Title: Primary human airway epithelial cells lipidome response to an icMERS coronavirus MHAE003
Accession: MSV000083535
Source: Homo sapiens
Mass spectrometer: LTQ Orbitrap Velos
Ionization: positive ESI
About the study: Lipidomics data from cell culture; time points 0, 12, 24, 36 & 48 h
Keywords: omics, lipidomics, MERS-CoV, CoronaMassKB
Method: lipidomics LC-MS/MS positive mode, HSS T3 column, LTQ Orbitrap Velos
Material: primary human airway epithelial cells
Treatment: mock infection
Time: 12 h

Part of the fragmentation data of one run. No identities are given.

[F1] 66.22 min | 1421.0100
362.3426[45];817.8693[39];847.5811[100]
872.7054[38];887.5027[78];1063.9850[40]
1257.6125[65];1295.3093[39];1320.0490[35]
1415.9785[64]

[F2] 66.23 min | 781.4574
340.1566[37];390.3905[6];694.9635[2]
725.9880[10];761.9868[3];763.1915[10]
764.5060[100]

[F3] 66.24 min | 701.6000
375.3911[4];429.4828[31];430.4519[67]
431.4633[82];641.7278[2];665.9724[3]
674.0183[2];682.8914[24];683.8271[100]
684.8472[7]

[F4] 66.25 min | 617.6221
449.6531[10];477.6531[8];491.7207[10]
505.6570[6];533.7872[8];559.8480[9]
561.7708[9];571.9343[7];581.9398[12]
599.8634[100]

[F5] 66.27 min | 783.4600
340.2424[15];342.2233[15];390.6871[28]
391.6531[27];723.8169[13];724.8159[10]
763.8245[11];764.9053[23];765.9794[18]
766.6678[100]

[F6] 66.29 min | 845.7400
184.1735[100];185.1601[26];186.1479[7]
589.7744[4];659.8706[9];660.8397[84]
810.1644[3];827.2561[9];828.0317[53]
829.0278[4]

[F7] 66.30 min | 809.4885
684.9657[12];687.8628[12];711.9606[21]
749.8875[14];750.9039[46];753.8447[77]
765.8567[17];791.0686[42];792.0084[100]
793.0592[11]

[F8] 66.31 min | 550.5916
95.0857[1];97.1013[1];109.1014[1]
123.1169[1];284.2950[22];294.3156[4]
296.3313[4];300.3261[3];532.5820[4]
550.5852[100]

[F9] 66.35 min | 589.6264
151.1089[6];251.2917[6];265.3158[5]
476.7698[5];531.6280[5];551.8214[7]
553.7972[8];570.7821[10];571.7714[100]
572.8235[12]

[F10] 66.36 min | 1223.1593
526.8323[24];593.7314[17];620.6410[46]
646.7211[31];696.9683[23];698.1151[88]
699.0146[100];699.9932[45];1110.4585[17]
1205.3829[65]

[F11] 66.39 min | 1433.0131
739.9287[21];847.9768[19];857.7406[21]
871.4337[24];1069.4576[22];1230.5748[25]
1300.6294[31];1331.7838[20];1414.6404[26]
1415.8267[100]

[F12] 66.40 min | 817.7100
184.1597[100];185.1780[4];562.8631[3]
631.8199[7];632.8069[44];676.9481[3]
757.8330[3];799.0880[4];799.9832[32]
801.0304[3]

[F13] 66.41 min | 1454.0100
575.7831[28];576.7675[39];849.7650[35]
850.7396[83];851.7954[73];852.6925[50]
876.7465[55];877.7516[100];878.7634[81]
879.7651[39]

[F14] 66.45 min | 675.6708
365.4205[5];615.8256[6];617.8494[6]
619.7319[43];629.8894[19];639.8897[11]
643.8363[6];656.9833[22];657.8885[100]
658.8877[13]

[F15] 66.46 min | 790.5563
184.1270[13];185.1209[2];562.8472[2]
604.9602[3];605.7627[100];606.5087[4]
772.0206[7];773.0204[7]

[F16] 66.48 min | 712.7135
522.6718[7];523.6473[8];600.6710[7]
653.9092[7];655.0781[13];655.8141[73]
656.7523[100];693.9246[10];694.8876[23]
695.8500[8]

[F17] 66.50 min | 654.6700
635.9738[38];636.8986[100];637.9105[2]

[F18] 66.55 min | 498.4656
408.6545[100]

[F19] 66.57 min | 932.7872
100.1121[7];109.1012[5];184.0731[100]
246.8244[4];249.1725[4];533.0630[4]
768.6808[4];773.6688[4];788.9338[6]
790.2990[4]

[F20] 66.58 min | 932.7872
603.7688[24];615.7428[32];852.0574[12]
870.1201[13];879.9755[22];882.0062[77]
897.9539[100];914.1520[16];915.0792[72]
915.9919[18]

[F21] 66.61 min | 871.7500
184.1066[100];185.1204[11];186.1651[3]
615.7245[14];687.0066[5];784.0387[3]
812.0132[4];814.0061[3];853.0640[14]
854.0228[49]

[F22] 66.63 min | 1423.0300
573.7740[29];574.7542[35];576.7637[41]
821.7356[43];822.6945[29];847.7285[71]
848.8029[100];849.8260[96];850.7693[83]
876.8853[58]

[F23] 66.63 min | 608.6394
550.7787[12];552.6726[10];562.8916[25]
573.8632[6];577.9069[6];578.8537[5]
589.9357[13];590.8282[100];591.8262[48]

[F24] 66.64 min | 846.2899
149.0447[59];184.0731[72];221.0840[100]
222.0846[30];225.0426[90];226.0425[22]
239.0944[61];281.0509[23];295.1028[32]
299.0614[46]

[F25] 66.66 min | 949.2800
577.8237[40];773.0869[20];808.1526[22]
891.5890[18];893.9609[17];913.2778[17]
914.2546[38];930.9838[100];931.9626[92]
941.2704[16]

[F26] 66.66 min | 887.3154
106.9218[10];113.1163[9];151.1641[7]
184.0730[100];185.0760[14];191.8821[8]
263.7190[7];265.0621[7];342.1141[9]
357.7664[8]

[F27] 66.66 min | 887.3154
561.9843[15];799.8918[12];800.9584[17]
827.1610[15];828.1925[16];841.0728[16]
842.0801[20];869.1665[98];870.0988[100]
870.9624[19]

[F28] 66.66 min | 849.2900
149.0447[71];221.0840[100];222.0845[47]
223.0806[33];225.0426[88];226.0429[37]
227.0387[31];239.0945[67];240.0954[33]
299.0614[36]

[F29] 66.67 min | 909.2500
149.0447[100];221.0837[61];225.0425[63]
239.0944[45];281.0505[37];285.0093[56]
299.0617[49];359.0282[66];360.0291[49]
361.0258[53]

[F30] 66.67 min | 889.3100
559.0067[14];577.9523[27];578.8885[21]
589.7889[14];615.8256[15];831.0756[16]
854.1311[34];871.0806[100];872.0839[75]
873.2081[17]

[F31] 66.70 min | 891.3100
549.7463[3];563.6434[5];589.8015[4]
708.7384[4];827.9567[4];832.9003[100]
834.1742[4];845.9540[8];873.1575[12]
874.1674[8]

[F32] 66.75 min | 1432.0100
547.6622[25];603.7363[38];827.8113[47]
828.9965[26];852.8600[25];854.8265[25]
1046.5847[32];1370.0836[29];1413.7556[100]
1414.6154[75]

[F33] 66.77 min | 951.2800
561.8249[19];580.8242[26];651.8096[36]
793.7032[19];893.0583[19];894.0608[30]
916.1124[34];933.1571[55];934.1049[44]
951.2917[100]

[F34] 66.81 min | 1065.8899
433.5061[7];456.5254[3];473.5500[10]
488.5486[4];505.5331[56];561.7081[22]
825.9246[7];994.0841[15];1017.1953[4]
1034.1678[100]

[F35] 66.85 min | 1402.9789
550.1808[40];623.6476[31];797.6627[30]
853.6947[38];869.8921[34];1120.2505[30]
1186.2820[30];1310.6541[43];1373.0217[41]
1386.4510[100]

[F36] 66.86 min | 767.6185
513.5033[12];539.5845[14];636.8903[9]
693.7823[13];709.9626[19];711.0812[14]
711.7695[51];749.1356[47];749.9106[100]
750.7980[11]

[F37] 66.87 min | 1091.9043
433.5108[5];473.5175[8];487.5189[13]
488.5265[9];505.5057[50];587.6976[24]
825.8820[7];1020.0968[13];1043.1720[5]
1060.1641[100]

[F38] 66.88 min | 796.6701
107.0838[5];149.0599[5];184.0730[100]
294.3161[18];328.2631[5];364.7698[5]
566.0862[5];599.3202[5];745.5035[11]
778.7089[23]

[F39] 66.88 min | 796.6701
655.8215[28];709.8387[15];737.8623[15]
739.0513[11];740.9452[17];751.8706[17]
763.8777[18];778.1047[12];779.0791[100]
780.0242[11]

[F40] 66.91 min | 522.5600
504.7744[100]

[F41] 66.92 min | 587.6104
167.2052[5];419.4254[4];485.7512[3]
529.6249[10];531.6928[3];543.9413[5]
551.8470[12];569.1458[10];569.8386[100]
570.8271[7]

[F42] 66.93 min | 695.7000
525.7126[12];550.7764[50];578.8881[8]
632.9229[9];637.8781[8];639.6044[57]
660.9729[14];676.8748[56];677.8971[100]
678.8553[39]

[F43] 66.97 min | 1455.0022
577.8221[26];604.8770[33];605.7819[29]
849.8513[27];850.7507[53];851.7546[71]
852.7664[57];878.7734[67];879.8406[100]
880.8384[68]

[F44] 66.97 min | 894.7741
146.9814[7];184.0730[77];207.9974[32]
370.4011[6];524.5761[76];525.5790[100]
551.5084[5];709.5906[6];711.6760[13]
835.6807[10]

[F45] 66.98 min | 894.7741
524.7867[100];525.7717[48];551.6222[5]
575.7233[5];714.9741[6];835.0587[11]
835.9545[21];836.9524[4];876.1851[11]
877.0635[59]

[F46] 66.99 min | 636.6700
370.6625[4];576.7664[5];578.8685[4]
580.7228[12];600.7333[5];601.8094[15]
606.9719[4];617.8430[6];618.8804[100]
619.8344[32]

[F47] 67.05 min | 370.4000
136.1799[19];161.1681[54];195.1369[53]
203.2225[42];232.9983[45];287.1457[52]
295.2141[18];312.6734[20];324.3860[23]
329.2313[100]

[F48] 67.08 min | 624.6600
369.1597[33];424.6731[7];568.6948[8]
588.8341[28];589.8648[11];590.8304[7]
605.9227[20];606.8256[100];607.7812[10]

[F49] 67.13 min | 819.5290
184.1530[16];322.2144[22];444.8615[7]
445.6903[100];632.9695[9];633.9323[12]
634.8737[37];801.1058[41];802.0591[36]
802.7312[38]

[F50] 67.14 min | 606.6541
548.8104[16];556.6950[9];564.8742[26]
570.9090[9];578.8967[26];587.8953[16]
588.8784[100];589.8173[15]

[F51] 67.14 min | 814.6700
184.1152[24];185.1522[3];364.4081[60]
390.4694[9];392.4592[100];393.3612[3]
629.7552[19];796.0361[5];796.9612[50]
798.0260[3]

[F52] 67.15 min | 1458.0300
852.8557[98];853.8693[45];855.8838[61]
870.8417[40];878.9991[38];881.8013[81]
1230.1184[37];1398.9491[39];1439.6396[38]
1440.7588[100]

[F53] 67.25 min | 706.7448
97.1012[2];109.1012[2];124.9998[3]
184.0732[100];688.6909[2];706.7411[17]

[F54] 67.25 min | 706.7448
184.1980[23];646.8812[5];648.9402[14]
661.9711[3];670.9432[5];671.9504[4]
672.9674[4];687.9617[28];688.9563[100]
689.9031[30]

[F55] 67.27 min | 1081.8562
478.4427[24];519.6147[20];520.5637[21]
603.6656[24];604.8395[24];1022.3761[23]
1049.2321[40];1050.2764[73];1063.2852[48]
1064.3406[100]

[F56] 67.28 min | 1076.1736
524.8259[13];525.8243[7];538.8074[100]
539.5446[7];550.8259[5];551.8333[7]
552.8267[10]

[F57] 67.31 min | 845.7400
184.0900[100];185.1294[7];589.7192[4]
659.8380[7];660.8054[54];704.8645[15]
788.1255[3];827.2338[8];828.0002[30]
829.0227[2]

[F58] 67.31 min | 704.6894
184.0604[4];365.3883[3];644.9130[3]
646.9138[2];669.0270[3];685.9575[10]
686.9271[100];688.0234[5]

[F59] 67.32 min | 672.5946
150.0981[10];285.0484[21];402.4647[27]
420.4591[100];539.8475[8];540.8044[24]
608.8962[6];653.9052[8];654.9105[12]
655.8465[8]

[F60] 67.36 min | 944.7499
491.5706[61];501.6013[32];599.7330[49]
742.8401[32];759.8602[61];781.9077[100]
787.9368[34];788.8787[65];799.9178[85]
927.1315[29]
